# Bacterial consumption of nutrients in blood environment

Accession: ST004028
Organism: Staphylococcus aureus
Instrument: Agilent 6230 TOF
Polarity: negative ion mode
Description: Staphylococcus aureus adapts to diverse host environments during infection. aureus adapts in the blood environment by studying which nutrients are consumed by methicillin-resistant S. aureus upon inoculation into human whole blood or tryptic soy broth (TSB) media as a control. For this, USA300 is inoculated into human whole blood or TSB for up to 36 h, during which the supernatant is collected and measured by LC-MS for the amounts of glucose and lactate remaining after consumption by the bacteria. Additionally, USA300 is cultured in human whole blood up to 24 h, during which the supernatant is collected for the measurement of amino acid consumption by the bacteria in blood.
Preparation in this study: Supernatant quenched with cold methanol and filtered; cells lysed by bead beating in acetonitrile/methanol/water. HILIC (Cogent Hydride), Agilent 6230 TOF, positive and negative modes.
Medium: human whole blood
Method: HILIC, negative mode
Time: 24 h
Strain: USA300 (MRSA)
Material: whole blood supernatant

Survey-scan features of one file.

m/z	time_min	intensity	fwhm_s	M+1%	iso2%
176.899	1.29	1.8e4	5	-	-
541.243	1.29	1.2e4	7	-	-
1057.898	1.29	1.1e4	8	-	-
455.206	1.29	7.7e3	5	-	-
433.217	1.31	1.4e4	7	-	-
301.060	1.31	1.3e4	8	-	-
265.141	1.31	1.3e4	10	-	-
342.054	1.31	1.2e4	7	-	-
455.127	1.31	1.0e4	8	-	-
427.179	1.31	9.9e3	5	-	-
141.921	1.31	9.2e3	8	-	-
323.041	1.32	3.4e4	4	-	-
591.459	1.32	2.4e4	5	-	-
503.345	1.32	2.1e4	5	-	-
501.333	1.32	2.1e4	4	-	-
447.342	1.32	1.9e4	4	-	-
463.340	1.32	1.8e4	4	-	-
246.051	1.32	1.8e4	4	-	-
152.012	1.32	1.7e4	7	-	-
116.033	1.32	1.5e4	10	-	-
461.331	1.32	1.3e4	4	-	-
675.408	1.32	1.2e4	4	-	-
196.038	1.34	3.1e4	6	-	-
392.118	1.34	2.5e4	11	-	-
112.038	1.34	2.0e4	9	-	-
436.123	1.34	1.8e4	10	-	-
362.145	1.36	3.2e4	8	-	-
185.994	1.36	2.9e4	6	-	-
388.118	1.36	2.6e4	11	-	-
211.804	1.36	2.6e4	7	-	-
348.132	1.36	2.4e4	10	-	-
229.111	1.36	2.4e4	4	-	-
333.071	1.36	2.2e4	6	-	-
263.078	1.36	2.1e4	13	-	-
357.197	1.36	1.8e4	4	-	-
249.965	1.36	1.3e4	12	-	-
421.116	1.36	1.2e4	4	-	-
72.943	1.37	3.2e4	6	-	-
204.089	1.37	2.9e4	4	-	-
269.130	1.37	2.7e4	4	-	-
218.966	1.37	2.4e4	7	-	-
337.013	1.37	1.7e4	9	-	-
959.982	1.37	1.7e4	34	-	-
108.900	1.37	1.4e4	12	-	-
981.044	1.37	1.2e4	7	-	-
1013.040	1.37	1.2e4	6	-	-
1075.048	1.37	1.2e4	4	-	-
454.122	1.39	3.0e4	4	-	-
498.291	1.39	2.3e4	11	-	-
609.280	1.39	2.3e4	4	-	-
967.021	1.39	2.1e4	8	-	-
985.029	1.39	1.8e4	8	-	-
1023.042	1.39	1.7e4	7	-	-
871.029	1.39	1.6e4	8	-	-
939.033	1.39	1.6e4	7	-	-
693.469	1.39	1.6e4	7	-	-
887.028	1.39	1.6e4	7	-	-
889.028	1.39	1.6e4	6	-	-
953.036	1.39	1.6e4	7	-	-
917.034	1.39	1.6e4	7	-	-
955.036	1.39	1.5e4	6	-	-
921.033	1.39	1.5e4	7	-	-
919.032	1.39	1.5e4	8	-	-
949.037	1.39	1.5e4	7	-	-
841.024	1.39	1.5e4	6	-	-
931.036	1.39	1.5e4	7	-	-
935.034	1.39	1.5e4	7	-	-
943.034	1.39	1.5e4	8	-	-
897.029	1.39	1.5e4	7	-	-
945.035	1.39	1.5e4	8	-	-
937.034	1.39	1.5e4	7	-	-
867.030	1.39	1.5e4	8	-	-
881.031	1.39	1.5e4	7	-	-
971.036	1.39	1.5e4	7	-	-
807.019	1.39	1.5e4	6	-	-
903.031	1.39	1.5e4	7	-	-
853.029	1.39	1.5e4	7	-	-
839.024	1.39	1.5e4	8	-	-
901.032	1.39	1.4e4	7	-	-
885.030	1.39	1.4e4	8	-	-
977.041	1.39	1.4e4	6	-	-
877.029	1.39	1.4e4	7	-	-
969.037	1.39	1.4e4	8	-	-
979.043	1.39	1.4e4	8	-	-
933.036	1.39	1.4e4	6	-	-
859.028	1.39	1.4e4	6	-	-
915.034	1.39	1.4e4	8	-	-
817.023	1.39	1.4e4	7	-	-
929.035	1.39	1.4e4	6	-	-
951.038	1.39	1.4e4	7	-	-
923.035	1.39	1.4e4	5	-	-
961.035	1.39	1.4e4	6	-	-
891.031	1.39	1.4e4	4	-	-
909.030	1.39	1.4e4	7	-	-
873.028	1.39	1.4e4	4	-	-
815.022	1.39	1.4e4	5	-	-
995.041	1.39	1.4e4	8	-	-
883.029	1.39	1.4e4	6	-	-
905.030	1.39	1.4e4	7	-	-
913.033	1.39	1.4e4	8	-	-
